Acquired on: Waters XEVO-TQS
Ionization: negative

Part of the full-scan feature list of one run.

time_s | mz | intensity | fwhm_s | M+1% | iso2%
245 | 60.674 | 1.9e6 | 6 | - | -
245 | 339.485 | 1.0e6 | 18 | - | -
245 | 335.067 | 7.5e5 | 16 | - | -
247 | 339.421 | 1.7e6 | 24 | - | -
247 | 136.243 | 9.6e5 | 57 | - | -
247 | 190.867 | 9.0e5 | 20 | - | -
247 | 339.229 | 8.7e5 | 18 | - | -
249 | 296.777 | 1.7e6 | 14 | - | -
249 | 644.558 | 1.6e6 | 14 | - | -
249 | 97.114 | 1.1e6 | 18 | - | -
251 | 61.251 | 9.0e5 | 14 | - | -
251 | 195.029 | 8.9e5 | 29 | - | -
253 | 212.831 | 1.3e6 | 18 | - | -
253 | 96.474 | 8.3e5 | 16 | - | -
255 | 120.041 | 1.9e6 | 16 | - | -
255 | 734.826 | 1.4e6 | 24 | - | -
255 | 146.361 | 9.2e5 | 16 | - | -
257 | 311.376 | 1.8e6 | 20 | - | -
257 | 338.909 | 1.1e6 | 24 | - | -
257 | 207.964 | 8.7e5 | 20 | - | -
259 | 60.866 | 1.6e6 | 122 | - | -
259 | 227.431 | 1.3e6 | 20 | - | -
259 | 310.800 | 1.3e6 | 20 | - | -
261 | 127.149 | 1.4e6 | 16 | - | -
261 | 172.937 | 1.2e6 | 31 | - | -
265 | 227.687 | 3.1e6 | 33 | - | -
265 | 227.495 | 2.4e6 | 24 | - | -
265 | 95.193 | 2.2e6 | 10 | - | -
265 | 148.026 | 1.4e6 | 18 | - | -
265 | 194.645 | 1.2e6 | 12 | - | -
265 | 259.063 | 9.0e5 | 18 | - | -
265 | 339.357 | 7.4e5 | 20 | - | -
267 | 228.135 | 3.3e6 | 14 | - | -
267 | 60.738 | 2.2e6 | 31 | - | -
269 | 147.706 | 9.4e5 | 22 | - | -
269 | 218.786 | 9.2e5 | 10 | - | -
269 | 313.169 | 7.7e5 | 14 | - | -
271 | 228.263 | 2.8e6 | 27 | - | -
271 | 228.327 | 2.1e6 | 33 | - | -
271 | 148.090 | 1.0e6 | 24 | - | -
271 | 96.666 | 8.0e5 | 12 | - | -
273 | 324.630 | 1.5e6 | 47 | - | -
273 | 126.445 | 9.4e5 | 27 | - | -
275 | 297.162 | 2.1e6 | 12 | - | -
275 | 766.131 | 1.0e6 | 20 | - | -
277 | 269.052 | 1.4e6 | 10 | - | -
277 | 135.603 | 1.4e6 | 20 | - | -
277 | 219.234 | 8.0e5 | 16 | - | -
279 | 213.215 | 9.3e5 | 16 | - | -
279 | 325.463 | 9.2e5 | 20 | - | -
281 | 235.947 | 6.0e6 | 16 | - | -
281 | 293.512 | 4.9e6 | 6 | - | -
281 | 235.691 | 3.6e6 | 6 | - | -
281 | 268.988 | 1.4e6 | 12 | - | -
281 | 95.257 | 1.2e6 | 49 | - | -
281 | 254.773 | 1.2e6 | 29 | - | -
283 | 324.695 | 1.9e6 | 98 | - | -
283 | 61.122 | 1.9e6 | 63 | - | -
283 | 147.834 | 1.4e6 | 43 | - | -
283 | 283.587 | 1.4e6 | 55 | - | -
283 | 162.691 | 1.1e6 | 8 | - | -
283 | 229.032 | 1.0e6 | 29 | - | -
283 | 60.546 | 8.2e5 | 16 | - | -
285 | 268.924 | 1.6e6 | 43 | - | -
285 | 297.098 | 1.5e6 | 61 | - | -
285 | 148.218 | 1.3e6 | 53 | - | -
285 | 126.509 | 1.2e6 | 27 | - | -
285 | 147.962 | 1.1e6 | 20 | - | -
285 | 207.900 | 7.1e5 | 14 | - | -
288 | 95.001 | 2.8e6 | 10 | - | -
288 | 297.354 | 8.4e5 | 14 | - | -
290 | 60.610 | 1.4e6 | 14 | - | -
292 | 311.440 | 2.1e6 | 35 | - | -
292 | 136.179 | 1.6e6 | 22 | - | -
292 | 233.002 | 1.5e6 | 33 | - | -
292 | 120.105 | 1.3e6 | 12 | - | -
292 | 119.913 | 1.0e6 | 8 | - | -
294 | 363.048 | 1.5e6 | 33 | - | -
294 | 768.756 | 1.1e6 | 16 | - | -
296 | 228.199 | 2.8e6 | 55 | - | -
296 | 94.809 | 2.6e6 | 31 | - | -
296 | 147.898 | 2.3e6 | 35 | - | -
296 | 283.523 | 1.9e6 | 39 | - | -
296 | 311.376 | 1.4e6 | 22 | - | -
296 | 227.431 | 1.3e6 | 18 | - | -
298 | 227.879 | 4.0e6 | 51 | - | -
298 | 338.973 | 1.5e6 | 20 | - | -
298 | 60.802 | 1.4e6 | 53 | - | -
298 | 162.499 | 1.1e6 | 14 | - | -
300 | 297.290 | 1.6e6 | 22 | - | -
300 | 341.022 | 1.3e6 | 16 | - | -
300 | 212.831 | 1.3e6 | 14 | - | -
300 | 135.539 | 1.1e6 | 41 | - | -
302 | 147.770 | 1.4e6 | 16 | - | -
302 | 207.708 | 1.2e6 | 18 | - | -
304 | 255.157 | 2.9e6 | 22 | - | -
304 | 340.958 | 2.8e6 | 10 | - | -
304 | 340.894 | 1.8e6 | 12 | - | -
304 | 312.785 | 1.3e6 | 14 | - | -
304 | 219.170 | 9.4e5 | 27 | - | -
306 | 255.285 | 2.2e6 | 20 | - | -
306 | 277.376 | 2.2e6 | 18 | - | -
306 | 227.623 | 2.0e6 | 51 | - | -
306 | 277.184 | 1.7e6 | 16 | - | -
306 | 216.033 | 1.6e6 | 24 | - | -
306 | 277.248 | 1.3e6 | 16 | - | -
306 | 297.354 | 1.1e6 | 20 | - | -
306 | 216.097 | 1.1e6 | 20 | - | -
306 | 339.037 | 1.1e6 | 18 | - | -
306 | 256.758 | 9.1e5 | 33 | - | -
308 | 228.647 | 1.8e6 | 22 | - | -
308 | 61.186 | 1.2e6 | 12 | - | -
308 | 218.786 | 1.0e6 | 14 | - | -
310 | 297.034 | 1.6e6 | 20 | - | -
310 | 60.930 | 1.4e6 | 153 | - | -
310 | 297.162 | 1.4e6 | 29 | - | -
310 | 276.672 | 1.0e6 | 12 | - | -
312 | 135.474 | 2.3e6 | 6 | - | -
312 | 60.994 | 2.1e6 | 31 | - | -
312 | 296.649 | 1.7e6 | 14 | - | -
312 | 147.642 | 1.5e6 | 47 | - | -
312 | 240.814 | 1.5e6 | 16 | - | -
312 | 276.928 | 1.4e6 | 8 | - | -
312 | 213.215 | 1.3e6 | 24 | - | -
314 | 227.815 | 4.1e6 | 39 | - | -
314 | 227.559 | 2.6e6 | 22 | - | -
314 | 318.804 | 2.0e6 | 14 | - | -
314 | 147.386 | 1.4e6 | 18 | - | -
314 | 365.032 | 1.1e6 | 24 | - | -
316 | 318.932 | 2.0e6 | 16 | - | -
316 | 212.959 | 1.4e6 | 27 | - | -
316 | 119.913 | 1.1e6 | 12 | - | -
318 | 339.229 | 1.5e6 | 35 | - | -
318 | 268.604 | 1.3e6 | 10 | - | -
318 | 126.317 | 1.3e6 | 10 | - | -
320 | 228.007 | 4.1e6 | 35 | - | -
320 | 215.840 | 2.3e6 | 24 | - | -
320 | 218.914 | 2.0e6 | 22 | - | -
320 | 268.796 | 1.5e6 | 39 | - | -
320 | 218.850 | 1.5e6 | 18 | - | -
320 | 312.977 | 1.4e6 | 33 | - | -
320 | 249.202 | 1.4e6 | 10 | - | -
320 | 327.000 | 1.3e6 | 14 | - | -
320 | 148.026 | 1.2e6 | 35 | - | -
322 | 268.732 | 1.6e6 | 41 | - | -
322 | 120.041 | 1.4e6 | 18 | - | -
322 | 296.777 | 1.2e6 | 20 | - | -
322 | 172.809 | 1.1e6 | 33 | - | -
324 | 362.727 | 8.8e5 | 33 | - | -
324 | 190.675 | 8.2e5 | 18 | - | -
326 | 289.158 | 1.7e6 | 24 | - | -
326 | 257.142 | 1.3e6 | 14 | - | -
328 | 291.335 | 7.3e6 | 10 | - | -
328 | 291.399 | 6.9e6 | 8 | - | -
328 | 291.079 | 6.8e6 | 10 | - | -
328 | 290.759 | 3.7e6 | 10 | - | -
328 | 281.090 | 3.5e6 | 14 | - | -
328 | 280.898 | 3.0e6 | 10 | - | -
328 | 280.834 | 2.6e6 | 14 | - | -
328 | 280.962 | 2.5e6 | 14 | - | -
328 | 254.901 | 2.3e6 | 98 | - | -
328 | 119.785 | 1.7e6 | 37 | - | -
328 | 293.128 | 1.2e6 | 22 | - | -
328 | 215.648 | 1.0e6 | 16 | - | -
330 | 291.143 | 7.4e6 | 10 | - | -
330 | 291.271 | 7.1e6 | 10 | - | -
330 | 290.951 | 6.6e6 | 10 | - | -
330 | 291.207 | 6.2e6 | 10 | - | -
330 | 290.823 | 6.1e6 | 10 | - | -
330 | 291.015 | 5.6e6 | 14 | - | -
330 | 290.887 | 5.3e6 | 10 | - | -
330 | 291.463 | 4.9e6 | 6 | - | -
330 | 290.695 | 3.9e6 | 14 | - | -
330 | 290.630 | 3.3e6 | 8 | - | -
330 | 228.071 | 3.2e6 | 35 | - | -
330 | 291.527 | 2.4e6 | 8 | - | -
330 | 269.052 | 2.1e6 | 20 | - | -
330 | 324.630 | 1.6e6 | 49 | - | -
330 | 219.106 | 1.5e6 | 37 | - | -
330 | 219.042 | 1.4e6 | 18 | - | -
332 | 61.379 | 2.8e6 | 8 | - | -
332 | 94.937 | 2.7e6 | 41 | - | -
332 | 281.026 | 2.1e6 | 14 | - | -
334 | 254.709 | 2.1e6 | 71 | - | -
334 | 119.849 | 1.5e6 | 29 | - | -
334 | 313.041 | 1.4e6 | 20 | - | -
334 | 120.233 | 1.1e6 | 14 | - | -
336 | 119.593 | 1.2e6 | 12 | - | -
336 | 229.160 | 1.0e6 | 20 | - | -
339 | 119.721 | 1.5e6 | 20 | - | -
339 | 334.811 | 1.4e6 | 14 | - | -
339 | 339.165 | 1.4e6 | 27 | - | -
341 | 268.988 | 4.1e6 | 14 | - | -
341 | 305.229 | 1.8e6 | 14 | - | -
341 | 268.668 | 1.3e6 | 27 | - | -
341 | 163.011 | 1.3e6 | 35 | - | -
343 | 295.497 | 8.6e6 | 8 | - | -
343 | 295.561 | 6.0e6 | 10 | - | -
343 | 294.600 | 5.4e6 | 10 | - | -
343 | 296.009 | 4.4e6 | 8 | - | -
